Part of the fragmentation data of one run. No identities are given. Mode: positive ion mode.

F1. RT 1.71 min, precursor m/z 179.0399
peakList = {165.007: 999, 155.022: 154, 146.996: 155, 137.012: 319, 119.001: 42, 84.960: 95}

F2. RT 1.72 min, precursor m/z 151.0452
peakList = {137.030: 124, 119.019: 999, 105.003: 75, 101.009: 376, 86.993: 159, 68.982: 174}

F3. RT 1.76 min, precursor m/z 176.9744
peakList = {167.023: 77, 162.994: 105, 162.959: 267, 158.928: 130, 149.012: 365, 148.978: 48, 144.948: 205, 131.002: 174, 100.959: 999, 96.963: 72, 86.943: 80, 84.960: 197}

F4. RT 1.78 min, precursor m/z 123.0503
peakList = {106.944: 49, 105.003: 999, 86.993: 843, 86.964: 97, 86.956: 134, 84.960: 58, 81.070: 60, 68.982: 337}

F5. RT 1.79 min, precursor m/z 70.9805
peakList = {70.981: 591, 56.965: 999}

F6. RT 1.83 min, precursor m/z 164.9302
peakList = {164.929: 999, 137.030: 31, 137.012: 6, 133.035: 6, 132.903: 7, 119.019: 132, 105.003: 14, 101.009: 21, 86.993: 11, 62.982: 120}

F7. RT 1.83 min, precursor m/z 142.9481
peakList = {142.948: 710, 128.062: 42, 124.938: 999, 98.960: 125, 84.944: 56, 79.021: 65}

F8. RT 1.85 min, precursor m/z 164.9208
peakList = {164.923: 999, 119.019: 133, 62.982: 784}

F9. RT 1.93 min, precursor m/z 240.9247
peakList = {213.128: 114, 185.133: 47, 142.948: 999, 124.938: 103}

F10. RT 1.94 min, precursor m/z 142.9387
peakList = {128.062: 264, 124.938: 999, 98.984: 69}

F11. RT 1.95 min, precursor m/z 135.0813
peakList = {135.081: 495, 89.076: 999, 88.070: 719, 87.063: 177}

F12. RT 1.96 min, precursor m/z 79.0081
peakList = {63.998: 999, 62.019: 83, 61.011: 345}

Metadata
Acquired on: Q Exactive HF
Preparation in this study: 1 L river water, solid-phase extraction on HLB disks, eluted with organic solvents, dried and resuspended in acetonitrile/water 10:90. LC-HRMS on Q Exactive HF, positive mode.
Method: LC-HRMS Q Exactive HF, positive mode
Material: river surface water
Extract: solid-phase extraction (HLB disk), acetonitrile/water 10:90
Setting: river, Luxembourg monitoring
Dataset: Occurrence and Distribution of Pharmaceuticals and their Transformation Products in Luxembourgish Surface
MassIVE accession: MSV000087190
